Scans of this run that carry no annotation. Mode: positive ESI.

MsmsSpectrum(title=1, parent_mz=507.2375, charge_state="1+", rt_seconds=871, mz_values=[104.1070, 155.0100, 176.9918, 184.0730, 195.0021, 199.1720, 208.1695, 297.1249, 308.9405, 313.2736, 314.2767, 335.3514, 416.2254], intensity_values=[257, 158, 370, 211, 999, 109, 125, 393, 129, 347, 326, 109, 184])

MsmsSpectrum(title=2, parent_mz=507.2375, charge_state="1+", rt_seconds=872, mz_values=[123.0784, 154.9365, 194.9598, 243.9294, 293.2733, 297.1266, 311.1967, 354.2840, 415.2182, 416.2543, 421.3222, 445.1951, 447.2112, 448.3009, 450.2334, 453.2448, 463.3736, 465.3033, 489.3476, 490.2344, 491.2278, 499.4687], intensity_values=[68, 96, 360, 71, 118, 147, 309, 91, 386, 99, 301, 194, 66, 158, 102, 207, 999, 176, 521, 700, 170, 184])

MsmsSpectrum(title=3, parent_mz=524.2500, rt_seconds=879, mz_values=[163.8860, 183.9830, 184.9673, 339.2662, 383.2649, 401.3078, 419.3570, 443.2995, 463.2663, 479.2214, 480.2167, 481.2479, 482.2418, 505.3349, 506.3139, 507.3309, 515.6996], intensity_values=[67, 28, 21, 246, 60, 60, 35, 26, 33, 323, 22, 999, 74, 40, 425, 61, 20])

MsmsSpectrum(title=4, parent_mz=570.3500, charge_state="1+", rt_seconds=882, mz_values=[104.1070, 105.1103, 124.9378, 124.9997, 167.9796, 184.0731, 185.0769, 186.0775, 509.2031, 552.3359], intensity_values=[483, 148, 21, 87, 56, 999, 327, 190, 173, 25])

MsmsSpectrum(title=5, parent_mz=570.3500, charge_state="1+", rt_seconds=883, mz_values=[184.0316, 185.0449, 385.2881, 507.3998, 509.2775, 525.3031, 550.4156, 552.3627, 553.4790], intensity_values=[130, 60, 86, 46, 156, 56, 33, 999, 216])

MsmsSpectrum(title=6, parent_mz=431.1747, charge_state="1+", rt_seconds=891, mz_values=[208.8842, 215.1603, 237.0352, 241.2545, 243.1622, 271.1231, 279.0700, 311.3156, 318.9026, 319.9863, 320.8818, 322.0163, 335.1321, 342.0691, 343.0681, 353.1649, 368.2920, 375.1179, 376.0142, 386.2277, 413.2968, 414.1711], intensity_values=[82, 88, 42, 72, 57, 273, 55, 39, 485, 32, 733, 35, 609, 34, 170, 59, 52, 999, 28, 52, 84, 45])

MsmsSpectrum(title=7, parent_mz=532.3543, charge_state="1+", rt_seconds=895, mz_values=[319.1094, 375.1717, 431.2341, 487.2965, 532.3526], intensity_values=[37, 999, 744, 269, 43])

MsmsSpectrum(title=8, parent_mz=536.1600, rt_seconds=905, mz_values=[104.1070, 147.0655, 149.0447, 167.0553, 184.0731, 221.0838, 223.0630, 225.0426, 239.0943, 281.0509, 299.0616, 326.9655, 341.0177, 344.9759, 355.0685, 359.0282, 415.0363, 503.1066], intensity_values=[38, 48, 488, 101, 153, 118, 104, 22, 55, 838, 999, 52, 119, 155, 21, 153, 646, 87])

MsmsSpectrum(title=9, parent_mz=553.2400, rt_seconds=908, mz_values=[195.0544, 303.1938, 413.4825, 446.2751, 455.3853, 479.3027, 480.2154, 490.4095, 493.3100, 495.2519, 497.2528, 507.4672, 508.3489, 509.4435, 510.2461, 518.3876, 522.9261, 523.6248, 534.6653, 535.4078, 536.3980, 544.4267], intensity_values=[47, 59, 50, 43, 49, 222, 624, 75, 129, 999, 130, 102, 161, 43, 64, 47, 61, 49, 130, 430, 96, 44])

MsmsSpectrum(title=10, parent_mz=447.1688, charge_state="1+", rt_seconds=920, mz_values=[141.0958, 159.0814, 177.0388, 215.0698, 222.9952, 241.1633, 243.1460, 258.9790, 271.1451, 279.0753, 289.0400, 335.1152, 335.9274, 391.0874, 392.1424, 431.1570], intensity_values=[34, 32, 27, 119, 97, 53, 25, 132, 168, 219, 42, 999, 23, 819, 29, 69])

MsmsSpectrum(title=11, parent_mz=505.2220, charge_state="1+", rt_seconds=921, mz_values=[282.0773, 362.3540, 363.3857, 364.2928, 407.3708, 417.1071, 442.2726, 444.3237, 445.2010, 446.2889, 447.3628, 449.1592, 459.3873, 460.3414, 461.0618, 462.6676, 485.4051, 486.3310, 487.3148, 488.3107, 489.3477, 497.0188], intensity_values=[20, 83, 59, 84, 28, 27, 34, 45, 52, 40, 25, 45, 26, 63, 31, 33, 28, 124, 920, 999, 25, 23])

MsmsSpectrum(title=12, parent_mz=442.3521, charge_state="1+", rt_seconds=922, mz_values=[145.0143, 165.1252, 221.2479, 239.1194, 242.2066, 245.1940, 263.2107, 270.1745, 271.1126, 315.2793, 316.1730, 361.3570, 365.2864, 379.3304, 383.2625, 397.2835, 398.2331, 424.2717, 425.2724], intensity_values=[90, 24, 71, 277, 63, 70, 52, 62, 270, 22, 61, 23, 35, 109, 201, 999, 20, 115, 43])

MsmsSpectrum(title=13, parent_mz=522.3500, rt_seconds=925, mz_values=[104.1069, 105.1103, 184.0731, 185.0767, 186.0775, 461.2016, 504.3351, 522.3455], intensity_values=[487, 144, 999, 348, 248, 20, 114, 390])

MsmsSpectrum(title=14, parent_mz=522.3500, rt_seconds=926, mz_values=[183.9989, 184.9871, 185.9923, 502.3518, 503.3555, 504.3490, 505.3106], intensity_values=[250, 112, 48, 26, 505, 999, 25])

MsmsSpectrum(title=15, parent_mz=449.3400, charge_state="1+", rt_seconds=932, mz_values=[147.0600, 157.0091, 242.9622, 245.2630, 269.2567, 270.1993, 288.2581, 290.2230, 305.2482, 335.1893, 337.1220, 386.2603, 389.2748, 390.3028, 391.2638, 392.0394, 393.1406, 403.3515, 404.2330, 417.1794, 431.3073, 433.2525], intensity_values=[118, 74, 999, 68, 72, 112, 55, 55, 59, 76, 195, 56, 77, 143, 52, 73, 342, 58, 164, 351, 214, 84])

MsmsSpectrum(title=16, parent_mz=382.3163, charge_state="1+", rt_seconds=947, mz_values=[103.0330, 119.0931, 175.1107, 247.1169, 277.9374, 280.1265, 282.0163, 296.3000, 304.2684, 306.0820, 322.1052, 323.9877, 326.2473, 337.3679, 338.1779, 338.9984, 341.1827, 346.3032, 347.3661, 354.2608, 364.3248, 365.3224], intensity_values=[999, 21, 638, 28, 30, 27, 22, 22, 23, 28, 66, 23, 31, 233, 29, 22, 27, 32, 65, 44, 341, 152])

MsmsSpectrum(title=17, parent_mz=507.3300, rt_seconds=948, mz_values=[121.0432, 195.0147, 365.4315, 366.4109, 395.2369, 409.3869, 417.2174, 431.3594, 444.3988, 445.1815, 446.1745, 447.0596, 448.1472, 449.2924, 450.2949, 461.1877, 462.4084, 463.2737, 471.4090, 489.4041, 490.6526, 498.8573], intensity_values=[81, 93, 99, 998, 73, 392, 71, 93, 150, 87, 100, 100, 128, 85, 91, 73, 544, 105, 176, 999, 284, 177])

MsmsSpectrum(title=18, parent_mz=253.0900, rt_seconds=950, mz_values=[99.0318, 109.1010, 111.1217, 123.0644, 141.0876, 155.1002, 165.0879, 169.1144, 175.1018, 177.0549, 179.0959, 183.2050, 191.2130, 193.0679, 195.1835, 197.1738, 207.1677, 210.9507, 217.2436, 225.2314, 235.1569, 236.1637], intensity_values=[34, 26, 32, 68, 72, 56, 52, 60, 32, 30, 40, 33, 23, 157, 266, 84, 117, 488, 192, 34, 999, 61])

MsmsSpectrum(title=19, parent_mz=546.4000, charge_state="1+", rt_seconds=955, mz_values=[184.0258, 403.3300, 485.2603, 528.3683, 529.3984], intensity_values=[175, 23, 29, 238, 999])

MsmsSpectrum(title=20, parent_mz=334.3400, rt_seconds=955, mz_values=[119.0855, 120.0888, 121.0921, 212.2368, 213.2402, 214.2437, 215.2563, 216.2590, 334.3376], intensity_values=[175, 229, 61, 17, 56, 37, 11, 9, 999])

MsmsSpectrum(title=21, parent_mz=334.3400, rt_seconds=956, mz_values=[101.1053, 113.0970, 119.0290, 120.0849, 121.0308, 125.0208, 169.0773, 212.1631, 213.1488, 214.2162, 215.1903, 216.2615, 271.0728, 289.1044, 292.2408, 316.2289, 317.1407], intensity_values=[20, 27, 633, 733, 163, 34, 20, 351, 999, 792, 261, 169, 22, 56, 28, 53, 31])

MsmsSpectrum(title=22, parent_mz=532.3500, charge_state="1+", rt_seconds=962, mz_values=[319.1089, 375.1718, 431.2342, 487.2962], intensity_values=[44, 999, 618, 162])

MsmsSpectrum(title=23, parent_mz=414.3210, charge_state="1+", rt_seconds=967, mz_values=[351.2484, 369.2627, 396.2079, 397.3026], intensity_values=[125, 182, 80, 999])

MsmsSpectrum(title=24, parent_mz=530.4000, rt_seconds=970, mz_values=[291.2066, 359.1519, 389.2114, 485.3078, 512.3085], intensity_values=[32, 196, 258, 999, 60])

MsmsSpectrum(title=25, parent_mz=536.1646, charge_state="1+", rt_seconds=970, mz_values=[147.0658, 149.0448, 167.0553, 184.0729, 221.0838, 223.0634, 225.0423, 239.0946, 281.0511, 299.0617, 326.9656, 341.0182, 344.9762, 355.0707, 359.0284, 415.0365], intensity_values=[54, 621, 115, 44, 126, 103, 32, 51, 834, 999, 82, 108, 252, 25, 139, 429])

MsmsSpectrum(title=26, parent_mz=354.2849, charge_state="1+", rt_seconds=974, mz_values=[103.0726, 175.0564, 266.9382, 309.2145, 336.1028, 337.1988], intensity_values=[999, 690, 26, 77, 108, 429])

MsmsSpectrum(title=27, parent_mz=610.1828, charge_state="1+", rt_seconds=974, mz_values=[100.1124, 147.0654, 149.0448, 167.0552, 184.0730, 221.0841, 225.0430, 239.0946, 266.9989, 268.9768, 281.0510, 285.0095, 299.0616, 326.9651, 339.0395, 344.9759, 355.0696, 359.0252, 400.9846, 415.0341, 418.9946], intensity_values=[20, 38, 450, 85, 336, 592, 75, 286, 159, 28, 324, 999, 363, 50, 20, 149, 869, 24, 278, 77, 135])

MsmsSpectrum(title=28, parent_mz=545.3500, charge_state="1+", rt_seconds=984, mz_values=[91.9454, 100.1116, 104.1070, 105.1104, 124.9999, 184.0730, 185.0766, 207.0520, 295.0825, 314.1199, 387.0127, 443.0736, 444.0808, 499.1395, 500.1441, 527.3295], intensity_values=[21, 23, 428, 97, 23, 999, 164, 22, 22, 28, 24, 40, 154, 20, 133, 89])

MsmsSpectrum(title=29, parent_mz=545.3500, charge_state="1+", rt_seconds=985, mz_values=[184.0760, 185.0186, 291.7877, 328.2585, 359.2679, 360.2609, 420.3845, 443.1309, 447.3109, 458.9284, 464.4220, 468.6942, 469.5115, 482.3466, 485.1563, 487.3164, 499.3568, 500.1962, 501.2027, 514.6111, 527.3024, 528.2220], intensity_values=[223, 58, 23, 32, 29, 51, 26, 23, 32, 28, 38, 54, 25, 45, 108, 66, 203, 999, 167, 28, 966, 170])

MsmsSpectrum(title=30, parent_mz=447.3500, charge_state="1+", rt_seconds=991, mz_values=[95.0261, 136.1600, 147.1168, 149.0228, 161.1308, 165.0309, 211.8588, 222.2597, 241.0616, 259.0130, 274.1877, 297.1251, 338.7967, 353.1873, 361.0268, 391.1429], intensity_values=[70, 51, 225, 284, 59, 624, 51, 45, 170, 385, 43, 238, 46, 999, 48, 392])

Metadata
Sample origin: Mus musculus
MS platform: LTQ Orbitrap Velos
Preparation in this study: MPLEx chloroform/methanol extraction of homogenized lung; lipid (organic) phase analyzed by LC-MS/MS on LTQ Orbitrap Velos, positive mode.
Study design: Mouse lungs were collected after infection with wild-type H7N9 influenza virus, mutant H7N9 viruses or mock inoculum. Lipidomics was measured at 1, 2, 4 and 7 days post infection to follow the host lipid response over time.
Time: 2 days
Method: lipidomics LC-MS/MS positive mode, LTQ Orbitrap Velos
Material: lung
Project: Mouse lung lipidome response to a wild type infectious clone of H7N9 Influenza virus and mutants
